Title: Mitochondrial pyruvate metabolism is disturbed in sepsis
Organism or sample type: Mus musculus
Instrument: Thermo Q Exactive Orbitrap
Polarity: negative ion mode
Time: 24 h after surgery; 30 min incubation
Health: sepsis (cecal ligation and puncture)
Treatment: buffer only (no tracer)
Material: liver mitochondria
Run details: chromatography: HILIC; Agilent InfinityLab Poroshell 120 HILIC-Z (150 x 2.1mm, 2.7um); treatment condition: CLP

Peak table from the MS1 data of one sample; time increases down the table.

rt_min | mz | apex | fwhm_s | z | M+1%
7.05 | 248.968 | 1.0e6 | 23 | - | -
7.05 | 258.038 | 9.2e5 | 10 | - | -
7.05 | 132.067 | 5.5e5 | 197 | - | -
7.05 | 183.898 | 4.5e5 | 107 | - | -
7.06 | 260.088 | 1.5e6 | 16 | - | -
7.11 | 233.077 | 6.7e5 | 14 | - | -
7.17 | 208.065 | 9.4e6 | 8 | - | -
7.20 | 113.024 | 2.3e6 | 10 | - | -
7.26 | 184.896 | 8.1e5 | 125 | - | -
7.27 | 193.035 | 3.9e6 | 19 | 1 | 7
7.27 | 247.093 | 6.0e5 | 12 | - | -
7.28 | 236.971 | 1.3e7 | 72 | - | -
7.28 | 96.970 | 3.2e6 | 62 | - | -
7.28 | 98.061 | 5.6e5 | 176 | - | -
7.28 | 217.083 | 4.4e5 | 15 | - | -
7.31 | 208.065 | 8.9e6 | 5 | - | -
7.38 | 115.921 | 4.6e6 | 17 | - | -
7.38 | 140.986 | 7.1e5 | 172 | - | -
7.38 | 316.121 | 6.2e5 | 177 | - | -
7.45 | 212.075 | 8.8e6 | 86 | - | -
7.46 | 303.960 | 1.5e6 | 125 | - | -
7.48 | 113.024 | 2.4e6 | 20 | - | -
7.49 | 221.093 | 5.6e5 | 19 | - | -
7.50 | 115.921 | 5.0e6 | 8 | - | -
7.51 | 208.065 | 8.7e6 | 9 | - | -
7.52 | 251.103 | 3.0e6 | 17 | - | -
7.53 | 140.108 | 2.8e6 | 239 | - | -
7.56 | 271.940 | 4.6e6 | 152 | - | -
7.57 | 322.186 | 1.7e6 | 200 | - | -
7.57 | 280.175 | 6.2e5 | 178 | - | -
7.64 | 279.134 | 7.4e5 | 24 | - | -
7.70 | 224.059 | 2.0e6 | 18 | 1 | 6
7.73 | 292.129 | 3.5e6 | 19 | - | -
7.74 | 165.040 | 7.5e5 | 50 | - | -
7.75 | 115.921 | 6.0e6 | 9 | - | -
7.75 | 247.111 | 3.1e6 | 25 | - | -
7.76 | 262.165 | 1.0e6 | 195 | - | -
7.76 | 324.092 | 9.7e5 | 44 | - | -
7.76 | 195.051 | 2.3e6 | 35 | - | -
7.76 | 293.133 | 5.1e5 | 18 | - | -
7.80 | 207.952 | 6.5e5 | 155 | - | -
7.92 | 115.921 | 6.6e6 | 9 | - | -
7.97 | 318.227 | 1.0e6 | 108 | - | -
7.98 | 115.921 | 7.0e6 | 4 | - | -
8.02 | 233.096 | 1.1e6 | 18 | - | -
8.03 | 372.187 | 1.6e6 | 13 | 1 | 18
8.04 | 127.001 | 3.8e6 | 179 | - | -
8.04 | 135.030 | 9.8e5 | 47 | - | -
8.08 | 445.052 | 7.5e5 | 18 | - | -
8.10 | 161.046 | 6.4e6 | 108 | - | -
8.10 | 113.024 | 2.7e6 | 82 | - | -
8.15 | 130.087 | 6.9e5 | 101 | - | -
8.15 | 240.121 | 5.6e5 | 73 | - | -
8.16 | 115.921 | 8.5e6 | 6 | - | -
8.16 | 206.049 | 1.2e6 | 28 | - | -
8.22 | 115.921 | 8.3e6 | 3 | - | -
8.22 | 235.108 | 6.4e6 | 17 | 1 | 13
8.23 | 155.002 | 1.1e7 | 91 | - | -
8.27 | 343.089 | 1.1e6 | 23 | - | -
8.27 | 483.133 | 7.9e5 | 79 | - | -
8.27 | 159.894 | 6.9e5 | 79 | - | -
8.27 | 238.869 | 6.9e5 | 57 | - | -
8.28 | 266.089 | 1.1e7 | 7 | 1 | 11
8.28 | 115.921 | 9.2e6 | 5 | - | -
8.28 | 356.003 | 1.2e6 | 7 | - | -
8.28 | 355.005 | 6.0e5 | 6 | - | -
8.28 | 218.006 | 5.7e5 | 102 | - | -
8.28 | 159.122 | 5.6e5 | 91 | - | -
8.29 | 302.065 | 9.9e6 | 7 | 1 | 12
8.29 | 312.094 | 4.9e6 | 7 | 1 | 13
8.29 | 370.135 | 2.9e6 | 7 | 1 | 16
8.29 | 354.104 | 2.4e6 | 7 | 1 | 15
8.29 | 329.083 | 2.2e6 | 6 | 1 | 13
8.29 | 382.029 | 2.2e6 | 7 | 1 | 10
8.29 | 383.026 | 1.9e6 | 7 | - | -
8.29 | 342.104 | 1.4e6 | 7 | - | -
8.29 | 443.048 | 1.3e6 | 6 | - | -
8.29 | 327.106 | 1.3e6 | 7 | - | -
8.29 | 442.051 | 1.0e6 | 8 | - | -
8.29 | 408.112 | 9.4e5 | 6 | - | -
8.29 | 356.119 | 8.6e5 | 6 | - | -
8.29 | 135.044 | 6.2e5 | 6 | - | -
8.29 | 502.205 | 5.4e5 | 9 | - | -
8.29 | 368.120 | 5.3e5 | 7 | - | -
8.29 | 364.064 | 9.1e5 | 6 | - | -
8.29 | 444.046 | 4.8e5 | 7 | - | -
8.30 | 516.206 | 1.0e6 | 15 | - | -
8.30 | 239.871 | 4.5e5 | 45 | - | -
8.31 | 341.107 | 2.5e6 | 117 | - | -
8.33 | 402.132 | 8.6e5 | 104 | - | -
8.33 | 234.872 | 6.2e5 | 57 | - | -
8.35 | 221.093 | 4.5e6 | 15 | 1 | 11
8.36 | 115.921 | 1.0e7 | 4 | - | -
8.36 | 223.020 | 2.4e6 | 83 | - | -
8.36 | 156.001 | 7.3e5 | 101 | - | -
8.37 | 94.981 | 3.1e6 | 77 | - | -
8.37 | 172.958 | 1.4e6 | 77 | - | -
8.37 | 240.870 | 9.8e5 | 65 | - | -
8.40 | 141.019 | 5.0e5 | 6 | - | -
8.41 | 155.002 | 1.3e7 | 17 | - | -
8.41 | 251.103 | 1.3e6 | 18 | - | -
8.41 | 160.893 | 7.3e5 | 78 | - | -
8.41 | 305.022 | 7.0e5 | 69 | - | -
8.41 | 283.027 | 6.4e5 | 79 | - | -
8.41 | 318.978 | 5.8e5 | 100 | - | -
8.42 | 401.129 | 5.0e6 | 114 | - | -
8.42 | 142.999 | 1.4e6 | 22 | - | -
8.42 | 398.981 | 1.0e6 | 102 | - | -
8.42 | 105.019 | 8.7e5 | 207 | - | -
8.43 | 300.126 | 2.8e6 | 117 | 1 | 9
8.43 | 99.009 | 2.3e6 | 109 | - | -
8.43 | 143.991 | 8.3e5 | 43 | - | -
8.43 | 290.952 | 8.1e5 | 118 | - | -
8.43 | 172.134 | 7.8e5 | 35 | - | -
8.44 | 201.025 | 3.3e6 | 95 | - | -
8.44 | 175.025 | 1.9e6 | 18 | - | -
8.44 | 292.129 | 6.3e5 | 15 | - | -
8.45 | 299.005 | 1.1e6 | 93 | - | -
8.45 | 237.871 | 6.6e5 | 56 | - | -
8.45 | 236.992 | 4.4e5 | 100 | - | -
8.46 | 115.921 | 1.0e7 | 6 | - | -
8.46 | 226.996 | 2.1e6 | 22 | - | -
8.46 | 254.015 | 9.3e5 | 25 | - | -
8.47 | 173.009 | 1.2e6 | 30 | - | -
8.47 | 228.993 | 6.5e5 | 21 | - | -
8.47 | 156.999 | 4.7e5 | 97 | - | -
8.49 | 327.045 | 6.1e5 | 13 | - | -
8.50 | 245.042 | 1.2e7 | 14 | 1 | 7
8.51 | 399.979 | 1.2e6 | 94 | - | -
8.52 | 115.921 | 1.1e7 | 3 | - | -
8.52 | 293.931 | 7.9e5 | 47 | - | -
8.54 | 203.023 | 5.2e5 | 84 | - | -
8.54 | 139.038 | 4.9e5 | 38 | - | -
8.55 | 118.927 | 1.1e6 | 85 | - | -
8.55 | 335.077 | 6.6e5 | 90 | - | -
8.56 | 217.003 | 7.6e6 | 122 | - | -
8.56 | 318.973 | 1.8e6 | 120 | - | -
8.56 | 153.056 | 1.4e6 | 191 | - | -
8.56 | 270.942 | 7.9e5 | 125 | - | -
8.57 | 115.921 | 1.2e7 | 3 | - | -
8.57 | 317.975 | 7.1e6 | 118 | - | -
8.57 | 185.043 | 3.4e6 | 49 | - | -
8.57 | 89.926 | 6.2e5 | 150 | - | -
8.58 | 208.950 | 5.1e6 | 150 | - | -
8.58 | 316.977 | 4.8e6 | 123 | - | -
8.58 | 147.030 | 6.8e5 | 115 | - | -
8.58 | 221.955 | 6.5e5 | 155 | - | -
8.59 | 190.949 | 1.1e6 | 25 | - | -
8.59 | 232.101 | 5.7e5 | 19 | - | -
8.60 | 155.002 | 1.2e7 | 14 | - | -
8.60 | 117.929 | 4.4e6 | 86 | - | -
8.60 | 219.978 | 1.1e6 | 75 | - | -
8.60 | 149.046 | 4.9e5 | 91 | - | -
8.61 | 169.012 | 1.6e6 | 44 | - | -
8.61 | 237.950 | 8.1e5 | 34 | - | -
8.61 | 237.971 | 7.4e5 | 164 | - | -
8.61 | 236.979 | 5.5e5 | 123 | - | -
8.62 | 231.098 | 6.2e6 | 18 | - | -
8.62 | 191.947 | 9.4e5 | 22 | - | -
8.62 | 262.970 | 5.9e5 | 46 | - | -
8.62 | 183.027 | 4.8e5 | 51 | - | -
8.63 | 174.113 | 1.6e6 | 339 | - | -
8.63 | 157.012 | 1.1e6 | 32 | - | -
8.63 | 220.976 | 5.1e5 | 32 | - | -
8.64 | 308.097 | 1.4e6 | 5 | - | -
8.65 | 265.118 | 2.0e6 | 7 | 1 | 12
8.66 | 235.978 | 2.7e6 | 168 | - | -
8.66 | 560.141 | 1.6e6 | 5 | 1 | 20
8.66 | 218.980 | 1.2e6 | 54 | - | -
8.66 | 240.968 | 6.1e5 | 161 | - | -
8.66 | 582.123 | 5.5e5 | 5 | - | -
8.67 | 115.921 | 1.2e7 | 6 | - | -
8.67 | 279.565 | 1.1e6 | 5 | 2 | 20
8.67 | 175.962 | 6.9e5 | 130 | - | -
8.69 | 396.114 | 1.9e6 | 5 | 1 | 13
8.70 | 357.102 | 5.0e5 | 5 | - | -
8.71 | 78.959 | 1.1e7 | 4 | - | -
8.72 | 342.058 | 3.8e6 | 5 | 1 | 11
8.72 | 388.084 | 2.0e6 | 5 | 1 | 15
8.72 | 369.077 | 1.6e6 | 4 | - | -
8.72 | 220.082 | 7.9e5 | 6 | - | -
8.72 | 613.174 | 4.5e5 | 3 | - | -
8.73 | 404.059 | 5.9e6 | 5 | 1 | 12
8.73 | 376.135 | 1.4e6 | 6 | - | -
8.73 | 426.041 | 8.2e5 | 5 | - | -
8.74 | 115.921 | 1.1e7 | 5 | - | -
8.74 | 75.009 | 9.6e6 | 39 | - | -
8.74 | 101.024 | 8.1e6 | 91 | - | -
8.74 | 89.024 | 6.7e6 | 71 | - | -
8.74 | 134.895 | 1.4e6 | 9 | - | -
8.74 | 161.914 | 1.1e6 | 19 | - | -
8.74 | 187.882 | 5.2e5 | 8 | - | -
8.74 | 158.939 | 5.2e5 | 160 | - | -
8.75 | 311.884 | 1.9e6 | 7 | - | -
8.75 | 222.998 | 1.2e6 | 9 | - | -
8.75 | 198.918 | 8.3e5 | 6 | - | -
8.75 | 421.064 | 6.9e5 | 6 | - | -
8.75 | 296.908 | 5.9e5 | 9 | - | -
8.75 | 333.866 | 5.8e5 | 6 | - | -
8.76 | 194.946 | 6.5e6 | 6 | - | -
